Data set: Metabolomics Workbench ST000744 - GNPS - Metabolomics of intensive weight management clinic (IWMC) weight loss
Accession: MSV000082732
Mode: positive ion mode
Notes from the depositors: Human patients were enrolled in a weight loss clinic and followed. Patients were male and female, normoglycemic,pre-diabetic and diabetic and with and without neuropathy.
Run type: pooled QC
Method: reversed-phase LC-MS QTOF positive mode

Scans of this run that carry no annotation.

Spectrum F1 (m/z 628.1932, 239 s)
207.033 (6), 223.064 (23), 266.999 (18), 281.050 (17), 297.080 (4), 341.020 (15), 355.071 (81), 371.101 (100), 389.112 (4), 429.091 (16), 445.118 (26), 593.157 (8), 611.160 (4), 628.197 (87)

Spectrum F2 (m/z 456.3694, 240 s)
279.230 (11), 315.302 (23), 317.312 (7), 333.312 (28), 351.325 (46), 361.311 (14), 395.353 (9), 415.270 (34), 421.338 (8), 421.374 (7), 421.415 (8), 439.341 (100), 439.393 (9), 456.373 (64)

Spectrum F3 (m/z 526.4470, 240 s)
59.060 (2), 88.113 (59), 135.069 (3), 413.247 (5), 473.451 (10), 491.447 (15), 509.406 (34), 526.448 (100)

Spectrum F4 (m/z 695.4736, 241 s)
163.115 (2), 219.174 (47), 242.111 (5), 489.192 (4), 579.536 (4), 580.540 (100), 597.432 (3), 622.380 (4), 635.337 (3), 678.441 (25), 678.475 (4), 695.476 (74)

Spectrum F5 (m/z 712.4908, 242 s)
59.064 (8), 135.066 (3), 179.109 (3), 301.149 (2), 322.315 (8), 369.341 (4), 457.178 (2), 539.015 (8), 539.031 (12), 588.177 (11), 601.028 (6), 620.352 (9), 695.453 (5), 712.490 (100)

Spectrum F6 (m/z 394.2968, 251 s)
116.142 (2), 149.023 (15), 150.025 (12), 151.029 (18), 152.030 (6), 168.036 (1), 169.035 (2), 170.047 (2), 281.166 (2), 282.163 (3), 377.230 (1), 377.252 (2), 377.320 (2), 394.299 (100)

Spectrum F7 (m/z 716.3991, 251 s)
119.085 (15), 285.170 (5), 431.233 (11), 479.177 (5), 497.213 (5), 539.268 (5), 563.289 (12), 565.281 (8), 565.313 (24), 601.497 (5), 656.434 (9), 699.380 (77), 699.530 (6), 716.401 (100)

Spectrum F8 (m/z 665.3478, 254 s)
119.084 (12), 133.063 (10), 235.149 (4), 237.161 (18), 279.122 (8), 307.116 (4), 411.180 (8), 413.178 (4), 429.183 (5), 441.189 (3), 531.282 (3), 545.253 (7), 605.427 (4), 665.348 (100)

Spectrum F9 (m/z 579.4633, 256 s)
301.142 (88), 543.477 (7), 544.477 (6), 561.488 (7), 562.489 (18), 579.456 (100)

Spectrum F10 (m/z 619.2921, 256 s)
117.010 (1), 361.154 (1), 417.202 (1), 417.229 (1), 463.179 (1), 533.226 (1), 563.227 (2), 589.283 (10), 619.291 (100)

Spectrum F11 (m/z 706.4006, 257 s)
88.113 (16), 129.102 (2), 184.074 (5), 314.347 (1), 413.256 (8), 427.281 (3), 428.304 (3), 478.339 (2), 617.416 (2), 644.402 (1), 648.522 (7), 689.437 (1), 689.499 (3), 706.406 (100)

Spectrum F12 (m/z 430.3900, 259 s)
59.061 (1), 88.114 (1), 98.098 (1), 111.045 (1), 156.136 (2), 174.148 (9), 297.277 (12), 389.342 (1), 395.291 (1), 395.354 (2), 412.381 (1), 413.365 (3), 430.385 (100)

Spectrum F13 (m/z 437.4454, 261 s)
88.113 (19), 217.054 (15), 261.044 (37), 279.047 (5), 350.344 (5), 377.126 (100), 377.178 (5), 377.276 (16), 377.339 (5), 378.112 (4), 405.374 (8), 419.386 (10), 420.313 (9), 437.451 (18)

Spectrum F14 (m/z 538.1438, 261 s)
190.999 (3), 207.031 (43), 223.063 (100), 225.041 (2), 265.014 (2), 281.051 (88), 297.081 (12), 299.059 (22), 397.366 (5), 415.045 (5), 503.104 (7), 503.402 (2), 521.118 (50), 538.144 (51)

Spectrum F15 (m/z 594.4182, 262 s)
119.085 (28), 263.241 (3), 279.229 (11), 427.284 (5), 439.287 (3), 443.313 (5), 523.461 (3), 541.459 (16), 541.503 (3), 559.469 (17), 577.387 (97), 577.480 (17), 577.523 (4), 594.418 (100)

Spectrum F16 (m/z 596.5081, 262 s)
133.088 (3), 245.220 (3), 263.247 (3), 281.246 (4), 497.466 (3), 515.453 (3), 515.481 (4), 515.505 (4), 525.470 (10), 543.477 (31), 561.487 (88), 579.402 (5), 579.494 (89), 596.515 (100)

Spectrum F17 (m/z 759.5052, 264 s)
177.126 (10), 184.071 (12), 185.080 (2), 203.140 (2), 219.173 (63), 504.128 (1), 686.408 (2), 699.382 (3), 742.486 (16), 759.508 (100)

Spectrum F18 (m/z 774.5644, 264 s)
184.072 (15), 714.404 (1), 756.553 (51), 774.557 (100)

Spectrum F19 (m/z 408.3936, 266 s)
71.087 (3), 113.133 (3), 149.023 (100), 167.033 (13), 261.149 (3), 279.160 (9), 391.284 (60), 408.394 (3)

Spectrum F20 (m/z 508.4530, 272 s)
88.110 (8), 89.056 (9), 118.043 (6), 118.089 (12), 118.123 (6), 133.089 (4), 177.116 (5), 379.093 (3), 473.357 (7), 490.300 (5), 491.432 (86), 508.451 (100)

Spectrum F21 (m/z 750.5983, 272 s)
184.073 (2), 360.328 (2), 413.267 (100), 750.605 (29)

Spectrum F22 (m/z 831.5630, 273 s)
184.074 (4), 219.177 (4), 231.176 (8), 413.262 (18), 441.295 (14), 495.199 (3), 646.301 (4), 646.329 (6), 702.397 (6), 734.580 (3), 771.437 (5), 771.497 (3), 814.495 (3), 831.562 (100)

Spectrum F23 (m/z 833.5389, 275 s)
219.176 (5), 279.112 (2), 335.178 (4), 361.095 (2), 417.159 (100), 491.462 (3), 592.266 (10), 648.316 (3), 648.336 (4), 704.360 (2), 704.387 (6), 770.510 (4), 815.575 (4), 833.541 (96)

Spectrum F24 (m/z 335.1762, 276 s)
149.025 (8), 159.077 (4), 193.038 (4), 213.165 (3), 215.146 (5), 223.048 (4), 243.176 (12), 256.965 (7), 271.203 (20), 277.130 (5), 279.112 (18), 281.127 (6), 283.147 (3), 335.179 (100)

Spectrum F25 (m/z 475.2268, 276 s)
147.020 (6), 148.024 (3), 165.029 (2), 229.006 (2), 307.039 (2), 335.177 (3), 361.096 (4), 362.102 (3), 363.100 (6), 417.159 (9), 418.163 (25), 419.166 (100), 475.227 (75)

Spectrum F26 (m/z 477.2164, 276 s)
159.080 (2), 193.040 (2), 213.163 (3), 215.143 (9), 223.051 (12), 243.175 (4), 271.206 (16), 279.115 (24), 305.034 (14), 335.178 (50), 361.097 (34), 417.160 (100), 477.216 (7)

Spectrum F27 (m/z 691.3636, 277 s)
71.062 (13), 301.142 (14), 413.266 (37), 643.299 (1), 643.325 (1), 689.138 (1), 691.362 (100)

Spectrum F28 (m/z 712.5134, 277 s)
88.112 (20), 89.117 (9), 184.077 (5), 621.315 (31), 643.317 (1), 644.298 (13), 692.152 (4), 694.337 (4), 694.370 (10), 712.520 (100)

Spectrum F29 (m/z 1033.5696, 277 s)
413.266 (38), 643.292 (70), 1033.568 (100)

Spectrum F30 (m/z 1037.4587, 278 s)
417.159 (26), 509.183 (9), 565.247 (14), 621.312 (100), 1037.456 (92)
